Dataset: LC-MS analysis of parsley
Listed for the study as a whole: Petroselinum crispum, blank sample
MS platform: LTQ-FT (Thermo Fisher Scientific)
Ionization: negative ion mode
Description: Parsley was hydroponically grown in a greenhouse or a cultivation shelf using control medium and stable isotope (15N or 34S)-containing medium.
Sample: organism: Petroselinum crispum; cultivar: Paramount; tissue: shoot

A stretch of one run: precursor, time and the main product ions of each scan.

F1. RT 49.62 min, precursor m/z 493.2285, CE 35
-----
447.234=999
-----

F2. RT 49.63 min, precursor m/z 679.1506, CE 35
-----
635.313=999
646.449=60
-----

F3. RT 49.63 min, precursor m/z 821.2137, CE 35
-----
777.283=999
-----

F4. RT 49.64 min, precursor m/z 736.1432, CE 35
-----
647.749=387
648.364=999
-----

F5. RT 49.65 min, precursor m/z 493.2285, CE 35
-----
447.238=999
-----

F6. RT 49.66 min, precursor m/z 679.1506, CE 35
-----
618.364=49
635.302=999
646.332=68
-----

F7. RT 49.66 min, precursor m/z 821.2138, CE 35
-----
777.265=999
-----

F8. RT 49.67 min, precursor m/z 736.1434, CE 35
-----
647.614=254
648.254=999
692.140=42
-----

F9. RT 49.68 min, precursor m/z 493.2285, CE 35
-----
447.264=999
-----

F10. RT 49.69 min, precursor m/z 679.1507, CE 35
-----
618.167=90
635.214=999
646.293=133
-----

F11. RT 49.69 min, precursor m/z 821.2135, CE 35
-----
777.271=999
-----

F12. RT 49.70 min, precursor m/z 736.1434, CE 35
-----
647.095=89
648.190=999
692.055=46
-----

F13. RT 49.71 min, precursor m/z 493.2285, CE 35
-----
447.263=999
-----

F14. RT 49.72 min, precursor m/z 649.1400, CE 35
-----
473.415=120
587.334=220
588.234=846
589.392=470
605.242=516
606.284=999
607.233=556
613.423=92
630.264=161
631.280=258
-----

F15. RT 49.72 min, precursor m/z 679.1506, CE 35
-----
618.346=45
635.307=999
646.314=70
-----

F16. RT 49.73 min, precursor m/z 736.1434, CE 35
-----
647.310=331
648.225=999
691.780=122
-----

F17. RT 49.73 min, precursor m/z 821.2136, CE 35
-----
777.260=999
-----

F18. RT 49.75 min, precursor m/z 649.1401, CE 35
-----
473.436=121
587.553=176
588.297=750
589.379=418
605.289=497
606.255=999
607.353=421
613.370=65
630.235=146
631.250=150
-----

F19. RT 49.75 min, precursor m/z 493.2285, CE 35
-----
447.268=999
-----

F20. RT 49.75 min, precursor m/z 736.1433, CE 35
-----
647.243=346
648.180=999
649.527=50
691.831=97
-----

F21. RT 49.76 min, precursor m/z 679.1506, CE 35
-----
618.238=123
635.238=999
646.344=135
660.424=47
-----

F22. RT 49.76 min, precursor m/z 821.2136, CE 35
-----
777.275=999
-----

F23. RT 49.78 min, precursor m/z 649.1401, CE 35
-----
472.416=57
473.445=224
587.563=238
588.347=632
589.260=676
605.243=660
606.252=999
607.250=890
630.288=184
631.329=257
-----

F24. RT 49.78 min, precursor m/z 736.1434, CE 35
-----
559.424=49
647.201=999
648.291=723
690.940=117
691.855=102
717.455=41
-----

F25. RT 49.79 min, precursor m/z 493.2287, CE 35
-----
447.267=999
-----

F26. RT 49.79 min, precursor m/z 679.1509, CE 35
-----
618.242=87
635.240=999
646.355=78
-----

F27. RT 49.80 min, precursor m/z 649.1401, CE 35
-----
473.383=999
474.341=239
588.397=196
589.437=280
590.361=379
607.388=363
608.383=491
613.340=211
631.370=648
632.442=304
-----

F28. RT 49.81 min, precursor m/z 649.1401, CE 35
-----
473.381=378
587.298=132
588.330=553
589.274=903
605.430=378
606.293=606
607.248=999
613.268=146
630.169=152
631.346=390
-----

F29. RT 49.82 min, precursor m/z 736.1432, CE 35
-----
647.203=999
648.301=402
690.974=121
717.284=41
-----

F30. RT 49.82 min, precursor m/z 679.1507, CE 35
-----
618.358=62
635.202=999
646.426=89
-----

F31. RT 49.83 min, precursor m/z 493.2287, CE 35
-----
446.741=75
447.386=999
-----

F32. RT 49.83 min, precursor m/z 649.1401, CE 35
-----
473.366=999
474.452=325
587.291=95
588.339=127
589.255=171
590.362=126
607.561=88
608.289=259
631.328=412
632.431=229
-----

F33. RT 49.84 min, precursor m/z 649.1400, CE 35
-----
472.214=40
473.435=109
587.743=284
588.388=686
589.414=270
605.242=537
606.253=999
607.328=469
630.331=149
631.354=210
-----

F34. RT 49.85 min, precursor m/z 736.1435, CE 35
-----
647.331=111
648.338=999
691.762=225
717.507=78
-----

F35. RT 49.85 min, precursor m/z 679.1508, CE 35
-----
617.623=76
618.363=192
619.412=57
635.266=999
646.354=255
647.496=62
660.363=84
661.491=127
-----

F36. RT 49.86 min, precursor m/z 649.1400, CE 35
-----
473.331=999
474.473=157
588.277=98
589.327=230
590.376=229
607.499=213
608.437=457
614.324=94
631.449=399
632.264=470
-----

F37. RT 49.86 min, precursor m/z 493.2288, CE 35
-----
447.331=999
-----

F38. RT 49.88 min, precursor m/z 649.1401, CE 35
-----
473.440=161
587.560=171
588.262=733
589.334=365
604.600=80
605.321=554
606.237=999
607.333=549
630.235=166
631.347=228
-----

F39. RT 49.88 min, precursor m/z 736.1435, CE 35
-----
563.368=90
647.610=138
648.345=999
691.525=104
692.212=101
718.320=44
-----

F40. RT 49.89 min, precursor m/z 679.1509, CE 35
-----
618.450=276
619.314=116
628.514=70
634.678=173
635.359=999
645.744=98
646.462=369
647.524=119
660.396=198
661.411=299
-----

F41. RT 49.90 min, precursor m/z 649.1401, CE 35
-----
472.852=208
473.475=999
474.275=252
587.474=268
588.523=134
589.208=208
590.379=366
608.324=392
631.372=514
632.548=238
-----

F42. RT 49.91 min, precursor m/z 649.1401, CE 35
-----
472.559=141
473.389=242
587.555=325
588.341=575
589.343=471
605.251=702
606.229=999
607.316=778
630.314=318
631.376=332
-----

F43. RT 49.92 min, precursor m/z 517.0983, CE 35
-----
247.010=221
269.171=721
355.266=159
385.249=334
431.266=163
457.125=121
471.416=803
472.484=428
473.212=999
499.253=178
-----

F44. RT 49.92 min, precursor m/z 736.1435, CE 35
-----
470.146=48
546.431=59
560.466=71
590.952=83
616.369=87
648.107=999
691.628=63
692.374=175
700.221=127
717.488=62
-----

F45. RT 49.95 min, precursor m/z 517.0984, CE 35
-----
269.108=999
337.345=310
343.194=133
355.225=281
384.442=374
385.441=166
431.320=701
473.183=336
487.484=179
498.247=196
-----

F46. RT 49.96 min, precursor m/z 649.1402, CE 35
-----
472.264=322
473.207=986
587.154=196
588.328=601
589.349=790
605.525=269
606.428=617
607.364=999
629.994=142
631.172=428
-----

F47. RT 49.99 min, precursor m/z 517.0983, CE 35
-----
269.191=999
300.983=132
314.170=232
399.209=101
426.473=196
427.410=118
444.259=51
473.285=117
499.344=179
502.462=137
-----

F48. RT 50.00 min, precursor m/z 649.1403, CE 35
-----
473.579=131
487.521=235
505.301=213
588.343=154
589.358=970
605.343=145
606.251=195
607.336=999
630.364=74
631.485=144
-----

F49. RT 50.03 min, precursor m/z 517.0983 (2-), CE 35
-----
269.164=999
355.357=103
381.186=54
425.596=53
431.053=339
457.236=86
472.364=85
473.454=100
489.390=98
759.043=113
-----

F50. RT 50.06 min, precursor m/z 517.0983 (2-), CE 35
-----
269.203=999
289.120=112
352.576=132
385.047=123
431.037=77
433.370=47
457.103=205
472.609=166
473.324=218
475.184=229
-----

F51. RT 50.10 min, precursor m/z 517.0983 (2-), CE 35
-----
221.240=57
269.135=999
284.677=51
337.362=122
339.146=75
431.301=220
461.369=69
473.088=109
475.335=46
508.751=95
-----

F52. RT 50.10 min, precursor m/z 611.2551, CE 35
-----
467.299=999
509.317=578
549.285=104
-----

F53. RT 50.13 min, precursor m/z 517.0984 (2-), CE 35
-----
198.297=128
269.047=999
270.265=89
311.237=137
367.022=219
373.149=160
431.340=476
473.249=899
498.398=97
499.412=214
-----

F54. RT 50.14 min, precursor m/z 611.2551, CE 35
-----
467.288=999
509.305=551
549.405=126
-----

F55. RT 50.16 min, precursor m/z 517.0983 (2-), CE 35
-----
269.052=999
311.108=206
373.364=97
381.384=269
419.408=108
431.230=136
471.347=118
472.967=349
499.760=100
502.203=120
-----

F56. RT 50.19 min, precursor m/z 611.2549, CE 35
-----
467.295=999
509.360=529
549.319=140
-----

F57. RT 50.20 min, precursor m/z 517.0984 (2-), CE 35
-----
269.073=995
285.394=243
319.032=155
413.277=230
417.039=312
471.235=386
473.245=999
474.163=169
475.586=432
480.435=260
-----

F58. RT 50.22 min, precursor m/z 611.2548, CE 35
-----
467.286=999
509.327=601
549.378=113
-----

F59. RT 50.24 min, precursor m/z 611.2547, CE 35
-----
467.309=999
509.365=554
549.314=121
-----

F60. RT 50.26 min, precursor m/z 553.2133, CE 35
-----
509.376=999
-----
